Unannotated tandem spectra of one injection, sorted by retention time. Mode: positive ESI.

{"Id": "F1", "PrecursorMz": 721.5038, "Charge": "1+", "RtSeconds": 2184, "msms": [[184.063, 300], [229.188, 148], [364.335, 125], [381.326, 182], [383.221, 151], [437.401, 158], [459.454, 114], [489.430, 222], [529.616, 133], [531.478, 130], [533.292, 138], [549.664, 139], [578.615, 111], [580.580, 195], [604.840, 138], [606.643, 149], [613.559, 114], [621.256, 217], [623.617, 107], [647.624, 225], [659.038, 142], [661.610, 400], [662.498, 179], [663.689, 898], [665.566, 271], [676.349, 141], [677.310, 151], [685.609, 181], [686.744, 118], [689.919, 236], [701.344, 124], [702.912, 232], [703.684, 1000], [704.638, 538], [710.104, 318], [712.560, 122]]}

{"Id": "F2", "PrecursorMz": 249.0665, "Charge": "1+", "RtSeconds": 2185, "msms": [[123.145, 41], [125.127, 15], [135.058, 9], [147.031, 6], [149.186, 9], [175.138, 15], [185.228, 6], [189.191, 13], [193.122, 21], [203.227, 13], [205.099, 8], [207.173, 30], [213.210, 9], [221.196, 40], [231.223, 137], [249.064, 1000]]}

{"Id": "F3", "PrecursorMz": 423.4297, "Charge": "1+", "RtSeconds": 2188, "msms": [[99.098, 741], [123.109, 174], [137.155, 71], [140.106, 741], [151.155, 54], [155.141, 467], [157.116, 51], [237.225, 33], [279.322, 40], [337.418, 44], [349.423, 40], [367.338, 451], [377.433, 103], [387.398, 113], [405.426, 1000], [406.375, 194], [423.432, 677]]}

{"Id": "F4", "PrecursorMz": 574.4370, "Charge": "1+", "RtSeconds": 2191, "msms": [[125.104, 50], [227.242, 710], [228.259, 228], [255.205, 1000], [256.257, 434], [257.315, 61], [283.267, 81], [292.057, 69], [371.276, 70], [377.251, 65], [420.462, 55], [427.414, 129], [431.441, 57], [443.368, 47], [455.486, 72], [462.360, 88], [473.419, 212], [487.381, 62], [493.447, 56], [497.993, 55], [499.564, 82], [511.288, 110], [514.755, 101], [515.552, 146], [516.501, 89], [517.468, 178], [518.521, 253], [529.399, 345], [537.651, 48], [538.664, 79], [539.392, 140], [554.245, 65], [555.738, 87], [556.502, 867], [557.477, 484], [565.557, 362]]}

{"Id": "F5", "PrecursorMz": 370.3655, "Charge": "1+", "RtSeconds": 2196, "msms": [[95.085, 40], [97.100, 52], [106.086, 40], [109.100, 38], [111.116, 38], [118.049, 43], [284.329, 42], [296.330, 61], [310.310, 39], [310.347, 60], [314.187, 85], [314.341, 631], [324.325, 550], [325.329, 273], [328.356, 47], [340.357, 112], [342.299, 38], [352.356, 1000]]}

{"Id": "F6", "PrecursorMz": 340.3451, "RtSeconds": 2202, "msms": [[270.310, 30], [284.304, 32], [303.354, 33], [304.355, 70], [305.372, 423], [323.386, 1000]]}

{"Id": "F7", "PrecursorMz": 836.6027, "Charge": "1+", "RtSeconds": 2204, "msms": [[227.176, 1000], [487.278, 41], [651.573, 386], [819.575, 249]]}

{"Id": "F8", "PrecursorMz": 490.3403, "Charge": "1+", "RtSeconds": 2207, "msms": [[321.124, 116], [322.127, 164], [377.186, 376], [378.189, 1000], [433.250, 41], [434.251, 325]]}

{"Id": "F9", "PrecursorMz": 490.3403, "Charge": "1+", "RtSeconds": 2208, "msms": [[377.122, 38], [378.256, 78], [433.252, 207], [434.244, 1000], [472.419, 121], [473.357, 140]]}

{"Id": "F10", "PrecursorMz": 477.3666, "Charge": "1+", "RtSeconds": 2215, "msms": [[123.133, 52], [151.149, 104], [193.187, 50], [207.194, 31], [293.241, 36], [300.350, 62], [335.363, 42], [419.345, 35], [420.291, 119], [421.295, 226], [431.388, 40], [441.420, 93], [458.384, 59], [459.436, 1000], [460.313, 72]]}

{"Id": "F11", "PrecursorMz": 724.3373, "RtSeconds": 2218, "msms": [[184.071, 327], [361.209, 317], [364.304, 491], [413.437, 109], [478.310, 193], [479.440, 111], [496.489, 131], [497.460, 328], [498.367, 225], [539.456, 228], [576.809, 109], [583.526, 130], [594.424, 122], [603.745, 155], [605.575, 112], [611.561, 146], [612.598, 154], [625.753, 313], [630.696, 365], [637.693, 134], [646.832, 148], [650.687, 148], [661.523, 343], [663.741, 183], [664.622, 249], [665.646, 301], [666.639, 259], [667.927, 126], [668.601, 334], [678.669, 282], [679.652, 201], [689.580, 112], [690.737, 127], [706.589, 1000], [707.598, 752], [713.223, 198]]}

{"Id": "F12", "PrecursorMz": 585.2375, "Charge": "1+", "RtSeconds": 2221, "msms": [[211.193, 291], [339.998, 162], [441.462, 32], [475.407, 67], [529.382, 59], [566.353, 38], [567.722, 509], [568.326, 1000]]}

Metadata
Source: Homo sapiens
Instrument: LTQ Orbitrap Velos
Material: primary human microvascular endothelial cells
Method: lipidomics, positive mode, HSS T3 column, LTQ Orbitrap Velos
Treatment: mock infection
Time: 0 h
Extract: MPLEx chloroform phase (lipids)
Project: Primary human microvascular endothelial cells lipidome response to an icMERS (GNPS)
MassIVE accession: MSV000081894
